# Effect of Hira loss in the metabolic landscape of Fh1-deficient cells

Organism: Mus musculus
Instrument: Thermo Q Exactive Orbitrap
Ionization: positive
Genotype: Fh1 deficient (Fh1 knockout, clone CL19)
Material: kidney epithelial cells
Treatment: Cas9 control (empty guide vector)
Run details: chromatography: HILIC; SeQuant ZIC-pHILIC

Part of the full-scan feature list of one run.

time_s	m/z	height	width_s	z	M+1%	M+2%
12	143.081	4.5e6	5	-	-	-
13	101.071	1.5e7	7	-	-	-
19	101.071	1.2e7	8	-	-	-
20	143.081	4.7e6	13	-	-	-
30	95.060	3.3e6	6	-	-	-
31	101.071	1.3e7	15	-	-	-
32	143.081	6.3e6	41	-	-	-
32	146.165	2.7e6	27	-	-	-
35	74.097	3.9e6	14	-	-	-
35	125.071	2.8e6	8	-	-	-
48	79.021	2.7e6	19	-	-	-
49	101.071	1.7e7	15	-	-	-
49	95.060	4.6e6	40	-	-	-
49	74.097	3.8e6	14	-	-	-
49	125.071	3.0e6	33	-	-	-
49	146.165	2.7e6	21	-	-	-
49	90.091	2.3e6	6	-	-	-
60	101.071	1.4e7	20	-	-	-
64	445.164	3.2e6	65	1	18	-
64	423.182	2.5e6	60	-	-	-
71	104.071	5.5e6	27	-	-	-
76	762.528	2.9e6	7	1	38	62
77	748.526	5.4e6	12	1	51	-
77	674.462	2.5e6	7	1	45	-
78	391.284	1.4e8	10	1	26	4
78	436.342	2.3e7	13	1	29	4
78	149.023	1.5e7	14	1	9	-
78	834.599	1.1e7	14	1	52	-
78	832.584	7.8e6	12	1	54	-
78	724.526	6.3e6	12	1	44	-
78	750.541	4.8e6	10	1	43	-
78	766.536	4.7e6	10	1	52	-
78	81.393	4.4e6	5	-	-	-
78	804.553	4.2e6	10	1	48	-
78	818.603	4.0e6	15	1	60	-
78	190.050	3.6e6	14	1	10	-
78	778.537	2.8e6	12	1	44	-
78	752.556	2.3e6	16	1	52	-
79	808.583	3.0e7	14	1	48	-
79	782.568	2.5e7	15	1	49	-
79	810.598	1.8e7	16	1	46	-
79	806.568	1.8e7	13	1	49	-
79	756.553	1.5e7	14	1	48	-
79	794.603	1.4e7	15	1	53	-
79	780.553	1.2e7	13	1	53	-
79	792.588	1.2e7	14	1	53	-
79	766.573	9.1e6	16	1	50	-
79	744.552	7.0e6	14	1	49	-
79	836.613	6.6e6	17	1	47	-
79	768.552	5.5e6	14	1	49	-
79	754.537	4.4e6	14	1	51	-
79	742.573	4.0e6	16	-	-	-
79	820.618	3.8e6	17	1	47	-
79	790.572	3.7e6	12	1	51	-
79	84.284	3.7e6	6	-	-	-
79	740.521	2.7e6	13	1	52	-
79	770.566	2.6e6	15	-	-	-
79	763.593	2.5e6	21	-	-	-
80	758.568	8.9e7	16	1	47	-
80	730.537	3.6e7	14	1	45	-
80	784.583	2.4e7	15	1	43	-
80	768.588	1.1e7	16	1	44	-
80	718.537	6.3e6	15	1	43	-
80	770.603	5.0e6	20	1	52	-
80	774.598	3.5e6	20	1	46	-
80	728.521	3.4e6	15	1	45	-
82	704.522	1.7e7	15	1	45	-
82	706.537	1.4e7	19	1	40	12
82	746.568	1.1e7	19	1	46	15
82	772.583	7.1e6	17	1	52	-
82	678.506	2.6e6	15	1	55	-
83	732.553	1.1e8	17	1	43	15
83	760.583	1.1e8	20	1	45	11
83	786.599	5.6e7	20	1	45	27
83	718.573	1.8e7	20	1	45	11
83	703.574	1.8e7	17	1	42	-
83	744.589	1.2e7	19	1	44	-
83	746.604	1.2e7	37	1	49	13
83	716.558	8.5e6	17	1	43	-
83	701.558	4.9e6	16	1	38	-
83	81.394	4.8e6	12	-	-	-
83	796.617	4.6e6	19	1	49	-
83	84.508	4.1e6	16	-	-	-
83	434.383	2.8e6	15	1	27	-
83	690.542	2.7e6	16	1	39	-
84	675.542	2.4e6	14	1	31	-
84	391.341	2.4e6	15	1	29	-
86	414.284	2.3e7	12	1	24	5
86	408.368	6.4e6	14	-	-	-
86	397.258	6.3e6	12	1	22	-
86	341.195	6.0e6	13	1	18	-
86	279.159	4.3e6	17	-	-	-
86	772.619	3.4e6	21	1	40	-
86	814.629	3.1e6	46	1	44	-
87	442.316	3.1e6	10	1	25	-
88	183.078	9.2e6	7	1	7	-
88	524.371	4.7e6	10	1	31	-
88	604.353	2.6e6	8	1	26	-
90	522.355	6.1e6	9	1	32	-
90	560.327	2.5e6	9	1	25	-
91	496.339	1.0e7	8	1	26	5
91	494.324	2.9e6	8	1	28	-
91	516.301	2.6e6	7	1	28	-
92	362.326	3.4e6	12	1	19	-
92	244.190	3.2e6	5	-	-	-
92	388.254	2.8e6	5	-	-	-
93	318.300	1.1e7	17	1	19	-
93	83.060	5.6e6	25	-	-	-
93	348.310	5.6e6	12	1	23	-
93	344.227	4.5e6	5	-	-	-
93	343.295	4.1e6	6	1	26	-
94	176.074	2.3e7	3	-	-	-
94	300.201	5.7e6	5	-	-	-
94	239.148	4.7e6	7	-	-	-
94	190.089	3.4e6	5	-	-	-
94	239.139	2.9e6	5	-	-	-
95	247.166	5.6e6	5	-	-	-
95	112.087	5.3e6	9	-	-	-
95	189.113	3.8e6	7	1	13	-
95	195.123	3.0e6	5	-	-	-
95	422.184	2.5e6	5	-	-	-
97	110.065	1.3e7	7	1	8	-
97	104.070	1.1e7	6	1	5	-
98	171.113	3.9e7	20	1	8	-
98	185.097	3.3e7	7	1	9	-
98	146.165	4.6e6	6	-	-	-
98	123.096	4.2e6	7	-	-	-
98	125.071	2.9e6	9	-	-	-
98	212.103	2.3e6	27	-	-	-
99	186.123	5.2e6	22	1	11	-
100	213.094	2.3e6	25	-	-	-
101	220.118	5.2e7	8	1	11	1
101	104.070	1.1e7	13	-	-	-
101	232.154	1.0e7	9	1	12	-
101	95.060	4.4e6	27	-	-	-
102	101.071	1.6e7	25	1	5	-
102	112.087	7.5e6	22	1	7	-
103	212.095	4.8e8	27	1	8	4
103	194.084	1.1e7	25	-	-	-
103	274.273	9.7e6	23	1	17	-
103	114.091	3.3e6	17	-	-	-
105	370.354	2.7e6	21	1	16	-
106	423.182	5.1e6	22	1	17	9
106	212.084	3.2e6	27	-	-	-
106	246.242	3.0e6	31	-	-	-
108	369.351	8.3e6	22	-	-	-
108	146.165	5.0e6	10	1	12	-
110	234.077	9.4e6	29	-	-	-
112	445.164	3.3e6	22	-	-	-
113	79.021	2.3e6	42	-	-	-
119	104.071	5.5e6	14	-	-	-
124	185.128	3.4e6	43	1	10	-
129	123.055	7.8e6	21	1	7	-
150	166.097	1.2e7	18	1	8	-
150	143.081	9.2e6	35	1	7	-
150	400.244	4.0e6	51	1	21	4
150	257.149	2.6e6	29	1	12	-
151	189.113	7.3e6	15	1	11	-
151	703.574	3.9e6	15	1	44	12
154	302.305	2.5e6	7	-	-	-
155	247.166	1.8e7	3	-	-	-
155	239.139	9.0e6	5	1	10	-
155	176.074	6.5e6	3	-	-	-
155	496.339	6.1e6	5	-	-	-
155	225.134	4.9e6	5	-	-	-
155	262.143	4.8e6	3	-	-	-
155	202.180	2.7e6	3	-	-	-
155	522.355	2.5e6	6	1	27	-
156	185.097	8.7e7	7	-	-	-
156	101.071	7.7e7	5	1	4	-
156	123.055	7.3e7	5	1	6	-
156	124.087	3.4e7	5	1	6	1
156	118.086	3.1e7	5	1	5	-
156	326.378	2.7e7	5	1	23	2
156	125.071	1.5e7	5	1	5	-
156	298.096	1.3e7	3	-	-	-
156	83.060	8.6e6	68	-	-	-
156	228.123	6.2e6	5	-	-	-
156	229.154	5.6e6	6	-	-	-
156	187.108	5.6e6	5	-	-	-
156	274.274	4.2e6	5	1	22	-
156	189.123	3.8e6	3	-	-	-
156	165.114	3.3e6	5	-	-	-
156	380.173	2.5e6	3	-	-	-
156	167.093	2.5e6	6	-	-	-
157	332.331	9.6e6	7	1	22	-
157	104.071	6.5e6	15	-	-	-
158	168.066	2.5e6	5	-	-	-
159	170.081	2.5e8	6	1	9	1
159	152.071	1.6e7	6	1	7	-
159	150.112	3.3e6	5	-	-	-
159	144.982	3.2e6	55	-	-	-
159	118.123	3.1e6	6	-	-	-
161	304.299	9.3e6	14	1	21	2
164	232.154	2.6e7	7	1	11	1
164	95.060	5.3e6	21	1	6	-
171	112.087	8.9e6	22	1	6	-
173	220.118	8.9e7	9	1	10	1
173	242.100	5.8e6	9	1	9	-
179	112.087	6.7e6	15	-	-	-
179	95.060	3.8e6	19	-	-	-
184	198.087	7.2e6	8	1	8	-
187	104.071	6.7e6	34	-	-	-
189	120.081	3.1e6	20	-	-	-
192	210.134	4.7e6	10	1	8	-
192	218.138	2.5e6	10	1	11	-
193	101.071	1.5e7	33	-	-	-
193	166.097	6.1e6	38	-	-	-
193	120.081	4.1e6	5	-	-	-
197	114.066	1.3e8	9	1	6	1
197	325.153	1.2e7	9	1	13	5
197	227.125	7.2e6	7	1	9	-
197	95.060	3.2e6	7	-	-	-
204	83.060	7.3e6	37	-	-	-
205	104.070	5.6e6	9	-	-	-
205	118.065	2.6e6	5	1	12	14
206	166.092	2.4e6	10	-	-	-
207	120.081	1.6e8	9	1	9	-
207	118.086	3.5e6	8	-	-	-
207	103.054	3.2e6	5	1	8	-
208	166.086	4.1e8	9	1	10	-
208	207.113	5.2e6	9	1	12	-
208	190.086	2.7e6	9	1	11	-
208	149.060	2.7e6	9	-	-	-
208	548.296	2.4e6	12	1	32	-
209	377.173	3.9e6	13	1	18	5
213	83.060	7.4e6	37	-	-	-
213	445.164	3.0e6	23	1	17	10
216	112.087	5.6e6	13	-	-	-
218	104.071	6.5e6	15	-	-	-
219	95.060	3.9e6	68	-	-	-
225	112.087	5.5e6	23	-	-	-
226	124.087	5.2e6	30	-	-	-
234	86.096	4.7e7	6	-	-	-
236	132.102	3.2e8	14	1	0	-
236	173.128	5.2e6	15	-	-	-
237	86.096	5.0e7	12	1	5	-
237	133.105	2.0e7	13	1	3	-
241	219.097	1.2e7	15	1	9	1
241	241.079	2.7e6	14	1	9	-
243	204.123	6.8e7	15	1	9	1
243	130.050	1.0e7	18	1	6	-
248	101.071	1.5e7	59	-	-	-
248	143.081	4.9e6	17	-	-	-
249	104.071	6.7e6	16	-	-	-
249	124.087	5.7e6	19	-	-	-
251	119.089	2.3e7	9	-	-	-
251	79.021	2.4e6	10	-	-	-
252	150.058	3.5e6	9	-	-	-
254	83.060	7.4e6	13	-	-	-
256	118.086	4.8e8	14	1	0	-
256	86.096	4.3e7	5	-	-	-
256	119.089	2.7e7	10	1	2	-
257	189.087	3.6e6	19	-	-	-
258	514.312	4.0e6	38	1	26	-
258	343.189	2.6e6	22	-	-	-
261	86.096	6.6e7	9	1	6	-
261	133.105	2.1e7	13	1	2	-
261	79.021	3.2e6	7	-	-	-
261	132.107	2.4e6	13	-	-	-
262	83.060	8.3e6	8	-	-	-
266	112.087	5.3e6	7	-	-	-
267	133.105	6.4e6	6	-	-	-
269	112.087	6.1e6	6	-	-	-
273	95.060	3.6e6	3	-	-	-
274	150.058	2.4e8	13	1	0	5
274	133.032	4.4e7	13	1	5	4
274	151.062	1.3e7	13	1	2	5
274	104.053	9.5e6	12	1	5	5
276	83.060	7.8e6	20	-	-	-
276	143.081	5.2e6	24	-	-	-
276	361.145	3.9e6	14	1	17	11
277	95.060	3.9e6	21	-	-	-
279	104.071	5.9e6	19	-	-	-
283	104.053	4.1e6	8	-	-	-
286	83.060	6.8e6	9	-	-	-
286	123.055	4.1e6	63	1	7	-
293	205.097	3.3e7	15	1	12	1
293	188.071	1.9e7	15	1	12	-
293	416.184	4.0e6	16	1	19	-
294	423.182	4.2e6	109	-	-	-
297	83.060	7.0e6	7	-	-	-
306	101.071	1.8e7	29	-	-	-
306	104.071	9.5e6	41	-	-	-
306	83.060	8.3e6	22	-	-	-
306	112.087	8.0e6	40	-	-	-
315	124.087	6.1e6	68	-	-	-
315	79.021	2.4e6	18	-	-	-
320	126.136	8.2e6	8	-	-	-
321	144.982	2.4e6	153	-	-	-
322	112.087	6.8e6	14	-	-	-
327	72.081	1.2e7	7	-	-	-
328	194.084	8.8e6	171	1	8	-
328	124.087	4.9e6	5	-	-	-
329	171.113	2.1e7	284	1	8	-
329	80.131	7.6e6	6	-	-	-
331	72.081	1.7e7	9	-	-	-
332	500.296	3.1e6	21	1	27	7
332	159.113	2.6e6	19	1	9	-
332	79.021	2.4e6	12	-	-	-
338	118.086	1.6e8	17	1	6	-
338	72.081	2.0e7	13	1	5	-
338	80.131	1.6e7	6	1	6	-
338	116.071	4.1e6	6	-	-	-
338	125.130	2.8e6	9	-	-	-
339	126.136	1.1e8	16	1	6	1
339	80.131	2.1e7	16	1	5	-
339	101.071	1.7e7	36	-	-	-
339	83.060	9.1e6	26	-	-	-
339	104.071	6.6e6	30	-	-	-
339	79.021	2.7e6	6	-	-	-
349	173.092	2.5e6	29	1	11	-
355	90.091	2.4e6	56	1	6	-
357	112.087	7.0e6	33	-	-	-
359	83.060	7.6e6	39	-	-	-
359	95.060	4.4e6	13	-	-	-
362	101.071	1.6e7	84	-	-	-
362	104.071	4.7e6	7	-	-	-
362	90.091	2.4e6	20	-	-	-
366	70.065	4.8e6	11	-	-	-
367	116.071	2.8e8	20	1	0	-
367	117.074	1.7e7	18	1	3	-
367	143.081	6.1e6	49	-	-	-
368	327.158	1.5e7	25	1	14	5
368	112.087	6.7e6	13	-	-	-
369	79.021	2.3e6	28	-	-	-
380	112.087	6.8e6	11	-	-	-
384	104.071	6.9e6	21	1	5	-
384	95.060	4.1e6	15	-	-	-
389	95.060	4.2e6	20	-	-	-
389	134.081	3.9e6	20	1	5	7
391	112.087	7.3e6	12	-	-	-
391	166.097	7.1e6	240	-	-	-
391	124.087	6.8e6	75	-	-	-
391	125.071	3.4e6	188	-	-	-
393	170.092	7.0e6	75	-	-	-
394	83.060	7.0e6	17	-	-	-
397	112.087	5.4e6	8	-	-	-
400	333.168	2.3e6	15	1	12	5
403	423.182	6.9e6	26	1	17	-
410	212.084	2.9e6	49	-	-	-
411	212.103	2.6e6	42	-	-	-
412	234.077	9.6e6	28	1	8	4
412	104.071	3.5e6	5	-	-	-
414	383.217	2.9e6	257	1	23	-
416	83.060	8.1e6	22	-	-	-
417	162.112	9.0e7	21	1	8	1
417	124.087	6.1e6	24	-	-	-
417	79.021	2.5e6	26	-	-	-
419	123.044	3.8e6	13	1	9	-
422	182.081	8.1e7	24	1	10	1
422	165.054	1.4e7	23	1	10	-
422	136.076	1.0e7	24	1	11	-
423	119.049	2.5e6	22	1	8	-
424	146.117	1.2e7	22	1	7	-
434	79.021	2.4e6	23	-	-	-
438	143.081	3.8e6	10	-	-	-
439	124.087	4.4e6	7	-	-	-
445	101.071	6.4e6	15	-	-	-
453	717.059	7.4e6	27	-	-	-
453	709.071	6.5e6	27	-	-	-
453	444.056	2.6e6	27	-	-	-
455	338.049	3.0e6	24	-	-	-
456	713.065	1.7e7	27	-	-	-
456	715.062	1.4e7	26	-	-	-
456	711.068	1.3e7	27	1	11	-
456	719.056	3.4e6	26	-	-	-
456	499.056	3.2e6	27	-	-	-
456	446.053	2.9e6	27	-	-	-
456	497.059	2.6e6	27	-	-	-
456	501.053	2.4e6	26	-	-	-
456	340.046	2.4e6	27	-	-	-
462	205.068	4.9e6	7	1	6	4
463	400.243	2.7e6	58	-	-	-
463	170.092	2.3e6	29	1	9	16
466	83.060	7.7e6	26	-	-	-
466	95.060	4.1e6	6	-	-	-
470	104.070	1.1e7	13	-	-	-
470	95.060	4.8e6	8	1	6	-
472	143.081	4.8e6	55	-	-	-
474	175.108	6.5e6	16	1	9	1
474	198.089	2.8e6	19	1	6	-
476	101.071	1.7e7	58	-	-	-
476	95.060	4.8e6	12	-	-	-
476	79.021	2.5e6	16	-	-	-
483	83.060	7.0e6	23	-	-	-
487	144.982	2.4e6	38	-	-	-
490	90.055	2.3e6	15	-	-	-
497	104.070	1.4e7	28	-	-	-
497	83.060	6.6e6	9	-	-	-
500	124.087	4.9e6	8	-	-	-
502	315.158	5.2e6	51	1	14	-
502	382.200	2.6e6	49	-	-	-
505	104.070	1.4e7	6	-	-	-
506	112.087	8.8e6	20	1	6	-
506	95.060	5.0e6	7	-	-	-
506	120.065	3.6e6	5	-	-	-
510	275.134	2.3e6	14	1	12	-
511	104.070	1.2e7	8	-	-	-
512	102.055	5.3e6	5	-	-	-
